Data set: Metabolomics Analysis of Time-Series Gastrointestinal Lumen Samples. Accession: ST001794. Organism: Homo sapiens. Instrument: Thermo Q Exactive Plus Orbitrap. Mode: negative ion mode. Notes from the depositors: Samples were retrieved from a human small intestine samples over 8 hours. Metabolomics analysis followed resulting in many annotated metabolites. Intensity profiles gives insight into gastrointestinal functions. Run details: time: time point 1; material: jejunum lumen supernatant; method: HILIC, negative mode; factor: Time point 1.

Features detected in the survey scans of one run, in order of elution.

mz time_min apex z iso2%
144.9217 4.04 9.5e5 - -
117.0175 4.06 1.3e6 - -
144.9217 4.06 9.6e5 - -
117.0176 4.08 3.0e6 - -
115.9190 4.09 1.5e6 - -
117.0176 4.10 4.0e6 - -
144.9217 4.11 9.3e5 - -
117.0175 4.12 4.3e6 1 1
115.9190 4.12 1.5e6 - -
91.0020 4.13 9.6e5 - -
333.0812 4.13 7.4e5 1 3
115.9190 4.14 1.4e6 - -
144.9217 4.16 8.8e5 - -
115.9190 4.20 1.5e6 - -
144.9217 4.22 7.6e5 - -
117.0176 4.22 5.8e5 - -
115.9190 4.23 1.3e6 1 -
115.9190 4.34 1.1e6 - -
333.0812 4.37 1.1e6 1 -
132.8661 4.39 5.8e5 - -
115.9190 4.43 9.1e5 - -
132.8661 4.46 6.3e5 - -
61.9867 4.47 6.3e5 - -
132.8661 4.48 6.4e5 - -
115.9190 4.48 8.2e5 - -
89.0227 4.49 7.3e5 - -
80.9151 4.50 1.6e6 - -
78.9172 4.50 1.5e6 - -
80.9151 4.52 4.9e6 - -
78.9172 4.52 4.6e6 - -
250.7375 4.52 6.5e5 1 60
78.9172 4.53 1.3e7 - -
91.0020 4.55 1.0e6 - -
182.8233 4.55 8.7e5 - -
205.8993 4.55 7.8e5 - -
80.9151 4.56 2.2e7 - -
78.9172 4.56 2.0e7 - -
160.8413 4.56 2.0e6 - -
375.6030 4.56 1.7e6 1 64
162.8392 4.56 1.1e6 - -
158.8433 4.56 1.1e6 - -
298.6834 4.56 8.6e5 1 26
177.8679 4.56 7.0e5 - -
329.6558 4.56 6.2e5 - -
373.6052 4.57 1.2e6 1 -
389.6668 4.57 9.3e5 1 94
224.7614 4.57 8.0e5 - -
80.9152 4.58 2.0e7 - -
294.6870 4.58 1.8e6 1 103
292.6893 4.58 5.8e5 1 -
78.9172 4.60 1.1e7 - -
91.0020 4.60 1.1e6 - -
303.6797 4.60 1.0e6 - -
301.6817 4.60 8.2e5 - -
331.6536 4.60 7.3e5 1 -
270.9447 4.61 7.1e6 1 96
222.7633 4.61 1.1e6 - -
111.0070 4.67 7.3e5 1 -
173.0075 4.67 1.8e6 1 -
129.0176 4.67 9.9e5 - -
61.9867 4.67 6.9e5 - -
99.0071 4.68 1.3e6 1 -
89.0227 4.68 1.0e6 - -
142.9969 4.69 1.1e6 - -
254.0141 4.70 1.1e6 1 2
61.9867 4.70 7.3e5 - -
226.9950 4.70 6.3e6 - -
228.9921 4.70 2.0e6 - -
132.8661 4.72 6.4e5 - -
132.8661 4.74 6.4e5 - -
61.9867 4.76 6.8e5 - -
132.8661 4.76 6.1e5 - -
61.9867 4.78 6.2e5 - -
134.0455 4.82 1.2e6 - -
132.8661 4.82 7.7e5 - -
100.9319 4.84 6.2e5 - -
89.0227 4.84 1.6e6 - -
134.0455 4.84 1.4e6 1 -
132.8661 4.87 9.1e5 - -
89.0227 4.87 1.5e6 - -
61.9867 4.87 5.7e5 - -
100.9319 4.88 6.0e5 - -
61.9867 4.88 5.6e5 - -
132.8661 4.89 9.6e5 - -
91.0020 4.90 9.3e5 - -
100.9319 4.91 5.5e5 - -
132.8661 4.93 1.1e6 - -
160.8403 4.93 6.2e5 - -
162.8374 4.93 5.6e5 - -
61.9867 4.94 5.6e5 - -
99.0071 4.94 6.6e5 - -
132.8662 4.95 1.1e6 - -
89.0227 4.95 1.6e6 - -
132.8661 4.98 1.1e6 - -
61.9867 4.98 5.7e5 - -
89.0227 5.00 1.6e6 - -
91.0020 5.00 1.0e6 - -
132.8661 5.00 1.1e6 - -
239.0759 5.00 1.1e6 1 2
129.0176 5.03 5.6e5 - -
132.8661 5.03 1.1e6 - -
99.0071 5.03 7.9e5 - -
160.8403 5.08 5.5e5 - -
132.8661 5.08 1.1e6 - -
99.0071 5.08 6.1e5 - -
115.0687 5.11 9.5e5 - -
115.0687 5.13 1.9e6 1 -
132.8661 5.13 7.7e5 - -
89.0227 5.14 1.7e6 - -
132.8661 5.16 9.6e5 - -
89.0227 5.17 1.6e6 - -
132.8661 5.18 1.1e6 - -
132.8661 5.21 1.2e6 - -
160.8404 5.23 8.0e5 - -
162.8374 5.23 7.6e5 1 -
132.8661 5.23 1.3e6 - -
132.8662 5.28 1.3e6 - -
162.8374 5.29 8.1e5 - -
91.0020 5.29 8.8e5 - -
132.8661 5.30 1.2e6 - -
390.2383 5.31 7.3e5 1 3
132.8661 5.32 1.3e6 - -
89.0227 5.37 1.8e6 1 -
112.9847 5.38 5.5e5 - -
89.0227 5.39 1.8e6 - -
160.8404 5.41 1.1e6 - -
160.8404 5.44 1.2e6 - -
231.0628 5.44 9.3e5 1 33
195.0859 5.44 2.7e6 - -
132.8661 5.44 1.4e6 - -
162.8374 5.44 1.1e6 - -
190.9269 5.47 6.1e5 - -
165.0752 5.48 1.3e6 1 -
211.0810 5.48 5.6e5 1 -
201.0521 5.48 8.1e5 1 33
89.0228 5.49 1.5e6 - -
132.8662 5.50 1.4e6 - -
162.8375 5.51 1.4e6 - -
91.0020 5.52 9.3e5 - -
162.8374 5.53 1.3e6 - -
160.8404 5.55 1.6e6 - -
132.8662 5.55 1.4e6 - -
162.8374 5.56 1.5e6 - -
89.0227 5.58 1.3e6 - -
89.0228 5.58 1.4e6 - -
132.8662 5.58 1.4e6 - -
554.3443 5.58 9.4e5 1 6
91.0020 5.60 9.1e5 - -
213.0157 5.63 1.0e6 1 29
134.8636 5.68 1.4e6 - -
91.0020 5.73 9.0e5 - -
91.0020 5.77 8.7e5 - -
132.8662 5.82 1.4e6 - -
160.8404 5.82 2.1e6 - -
162.8375 5.82 1.9e6 - -
464.2762 5.87 1.0e6 1 4
132.8662 5.87 1.4e6 - -
132.8662 5.92 1.3e6 - -
89.0228 5.93 1.1e6 - -
132.8662 5.95 1.4e6 - -
185.0301 6.00 1.2e6 1 -
162.8375 6.01 2.0e6 1 33
132.8662 6.01 1.4e6 - -
228.0361 6.01 7.7e5 1 1
89.0228 6.06 9.8e5 - -
132.8662 6.07 1.3e6 - -
89.0228 6.08 1.0e6 - -
162.8375 6.09 1.8e6 - -
132.8662 6.09 1.3e6 - -
406.2331 6.10 8.7e5 1 3
162.8375 6.13 1.8e6 - -
89.0228 6.13 9.7e5 - -
89.0228 6.16 1.0e6 - -
132.8662 6.19 1.3e6 - -
112.9839 6.20 5.7e5 - -
91.0020 6.21 9.1e5 - -
162.8375 6.24 1.9e6 - -
160.8405 6.29 2.2e6 - -
162.8375 6.29 2.0e6 - -
132.8662 6.29 1.3e6 - -
112.9842 6.33 5.8e5 - -
328.2229 6.33 6.1e5 1 2
132.8662 6.34 1.5e6 - -
89.0228 6.34 1.0e6 - -
112.9842 6.35 6.5e5 - -
89.0228 6.36 1.2e6 - -
112.9840 6.37 7.4e5 - -
89.0228 6.37 1.3e6 - -
132.8662 6.39 1.3e6 - -
162.8375 6.39 1.4e6 - -
112.9840 6.41 6.6e5 - -
132.8662 6.42 1.4e6 - -
112.9842 6.42 6.5e5 - -
89.0228 6.42 8.5e5 - -
162.8375 6.45 2.1e6 - -
132.8662 6.46 1.3e6 - -
112.9840 6.47 6.6e5 - -
89.0228 6.51 7.6e5 - -
112.9840 6.52 6.8e5 - -
132.8662 6.53 1.3e6 - -
162.8375 6.56 2.1e6 - -
112.9841 6.57 6.6e5 - -
112.9839 6.58 6.8e5 - -
162.8375 6.64 2.2e6 - -
112.9840 6.64 6.9e5 - -
228.0361 6.65 2.9e6 1 1
185.0301 6.65 6.0e5 1 -
89.0228 6.70 5.8e5 - -
112.9841 6.72 7.0e5 - -
89.0228 6.74 5.9e5 - -
112.9839 6.75 7.3e5 - -
112.9840 6.79 7.1e5 - -
208.9332 6.79 6.3e5 - -
89.0228 6.79 6.2e5 - -
112.9840 6.81 6.7e5 - -
162.8374 6.81 7.2e6 - -
94.9234 6.82 1.2e6 - -
91.0020 6.83 9.8e5 - -
94.9234 6.84 1.0e6 - -
155.8640 6.85 6.6e5 - -
208.9332 6.86 8.1e5 - -
155.8640 6.88 6.6e5 - -
153.8669 6.88 1.0e6 - -
160.8405 6.90 9.7e6 - -
162.8374 6.90 8.8e6 1 31
257.8180 6.90 6.5e6 - -
255.8210 6.90 6.4e6 - -
259.8150 6.90 2.3e6 - -
92.9264 6.90 2.2e6 - -
94.9234 6.90 1.5e6 - -
158.8451 6.90 6.2e5 - -
166.8341 6.90 5.7e5 - -
161.8407 6.90 5.5e5 - -
205.8383 6.91 8.4e5 - -
207.8353 6.91 7.8e5 - -
197.8065 6.92 1.0e7 1 49
195.8095 6.92 7.9e6 1 -
201.8006 6.92 1.0e6 - -
92.9264 6.93 1.2e6 - -
132.8662 6.97 8.9e5 - -
378.2019 7.00 7.0e5 1 -
231.9304 7.01 2.8e6 - -
187.9403 7.01 8.4e5 - -
172.1203 7.01 7.0e5 1 -
208.9332 7.01 6.0e5 - -
112.9839 7.02 5.8e5 1 -
296.8809 7.05 7.2e5 - -
380.8420 7.05 5.5e5 1 28
130.9559 7.07 6.3e5 - -
128.9578 7.08 8.7e6 - -
130.9559 7.08 6.9e5 1 1
91.0020 7.09 8.6e5 - -
132.8661 7.17 5.8e5 - -
112.9839 7.17 5.5e5 - -
89.0228 7.19 7.2e5 - -
112.9839 7.20 8.9e5 - -
134.8636 7.20 7.1e5 - -
132.8662 7.23 7.6e5 - -
112.9839 7.23 1.0e6 - -
132.8662 7.24 7.5e5 - -
112.9839 7.25 1.0e6 - -
289.0684 7.25 7.5e5 1 30
91.0020 7.26 7.6e5 - -
112.9839 7.27 9.9e5 - -
89.0228 7.27 7.3e5 - -
132.8662 7.29 7.0e5 - -
112.9839 7.30 1.1e6 - -
89.0228 7.30 7.3e5 - -
231.9304 7.31 1.8e6 - -
112.9839 7.32 1.1e6 - -
172.9563 7.33 8.6e5 - -
112.9839 7.34 1.2e6 - -
132.8662 7.35 6.5e5 - -
132.8662 7.37 7.1e5 - -
359.0737 7.37 6.8e5 1 32
369.1023 7.37 5.6e5 1 3
112.9839 7.38 1.4e6 - -
89.0228 7.38 6.6e5 - -
208.9332 7.39 8.4e5 - -
91.0020 7.39 7.5e5 - -
91.0020 7.41 7.0e5 - -
112.9839 7.41 1.5e6 - -
89.0228 7.41 6.9e5 - -
112.9839 7.45 1.7e6 - -
112.9839 7.46 1.8e6 - -
132.8662 7.48 6.9e5 - -
369.1023 7.50 7.3e5 1 2
112.9839 7.52 1.8e6 - -
89.0228 7.52 1.2e6 - -
91.0020 7.53 7.0e5 - -
89.0228 7.57 2.1e6 - -
112.9839 7.57 2.0e6 - -
112.9839 7.59 2.1e6 - -
71.0122 7.60 7.1e5 1 -
132.8662 7.61 5.7e5 - -
101.0228 7.61 5.5e5 - -
113.0227 7.63 1.4e6 - -
143.0333 7.63 8.5e5 - -
215.0314 7.63 1.0e7 1 33
71.0122 7.63 1.4e6 - -
71.0122 7.64 1.0e6 - -
112.9839 7.65 2.3e6 - -
89.0228 7.67 4.5e6 - -
179.0545 7.69 7.7e6 - -
161.0439 7.69 1.3e6 - -
112.9839 7.69 2.4e6 - -
113.0227 7.69 1.7e6 1 -
71.0122 7.69 1.5e6 - -
101.0227 7.69 7.1e5 1 -
89.0228 7.72 4.4e6 - -
89.0228 7.73 4.0e6 - -
143.0333 7.73 9.4e5 - -
112.9840 7.73 2.4e6 - -
101.0228 7.73 7.1e5 - -
71.0122 7.74 1.3e6 1 -
89.0228 7.78 2.7e6 - -
112.9839 7.80 4.3e6 - -
71.0122 7.83 6.6e5 - -
112.9839 7.86 8.7e6 - -
89.0227 7.88 2.2e6 - -
71.0122 7.88 7.2e5 - -
71.0122 7.91 8.2e5 - -
181.0701 7.92 9.1e6 1 1
89.0228 7.92 2.9e6 - -
225.0602 7.92 1.9e6 1 -
248.9593 7.92 1.3e6 1 -
113.0227 7.92 1.2e6 - -
316.9465 7.92 1.2e6 1 -
119.0333 7.92 9.2e5 1 1
384.9338 7.92 8.8e5 1 -
452.9210 7.92 7.9e5 - -
369.1023 7.92 5.9e5 1 -
227.0759 7.92 5.9e5 1 -
143.0333 7.92 5.8e5 - -
91.0020 7.96 9.2e5 - -
215.0314 7.99 1.1e6 1 31
89.0228 8.03 5.8e5 - -
112.9840 8.03 1.9e6 - -
267.0823 8.10 6.0e6 1 2
257.0535 8.10 4.2e6 1 33
112.9840 8.10 1.7e6 - -
89.0228 8.11 5.8e5 - -
132.8662 8.16 5.8e5 - -
91.0576 8.21 7.7e5 1 -
201.0670 8.21 5.6e5 1 -
172.9564 8.21 7.0e5 - -
231.9304 8.22 6.4e6 - -
187.9403 8.22 2.0e6 1 3
387.1130 8.22 8.0e5 1 3
341.1075 8.22 7.3e5 1 2
232.9305 8.22 6.4e5 1 -
191.0546 8.22 6.3e5 1 -
353.0864 8.22 5.8e5 1 3
179.0546 8.22 5.8e5 1 -
89.0228 8.23 8.0e5 - -
267.0823 8.23 7.5e6 1 2
112.9839 8.23 1.9e6 - -
257.0534 8.24 4.9e6 1 30
112.9840 8.30 1.4e6 - -
112.9840 8.32 1.4e6 - -
112.9840 8.34 1.4e6 - -
191.0683 8.40 9.9e5 1 1
123.0807 8.41 5.3e6 1 1
269.1529 8.41 6.0e5 1 -
112.9840 8.43 8.3e5 - -
112.9840 8.47 1.1e6 - -
379.0997 8.50 1.0e6 1 32
112.9839 8.51 1.1e6 - -
132.8662 8.51 6.1e5 - -
387.1127 8.56 2.8e7 1 3
341.1074 8.56 1.1e7 1 3
683.2231 8.57 2.7e6 1 -
404.1028 8.58 9.7e5 - -
377.0841 8.60 4.8e6 1 28
455.1001 8.60 1.0e6 1 4
132.8662 8.60 5.8e5 - -
112.9839 8.62 9.1e5 - -
112.9840 8.65 1.0e6 - -
218.0793 8.73 7.4e5 1 -
145.0602 8.73 7.0e5 1 -
150.0915 8.73 1.4e7 1 1
149.0854 8.73 1.1e6 - -
492.2077 8.73 1.0e6 1 3
323.1744 8.73 7.4e5 1 2
112.9839 8.75 6.1e5 - -
107.0524 8.80 1.1e7 1 1
237.0962 8.80 1.7e6 1 2
247.9809 8.81 1.3e6 - -
449.1686 8.81 1.8e6 1 -
379.0997 8.81 1.0e6 1 33
451.1848 8.81 7.8e5 1 -
91.0021 8.81 8.8e5 - -
175.0400 8.83 6.9e5 1 2
341.1075 8.84 7.2e5 1 3
131.0446 8.86 1.2e6 1 -
134.0634 8.86 1.1e6 1 -
91.0020 8.88 9.6e5 - -
149.0630 8.89 2.3e7 1 2
151.0755 8.89 1.1e7 1 1
231.9304 8.89 5.0e6 - -
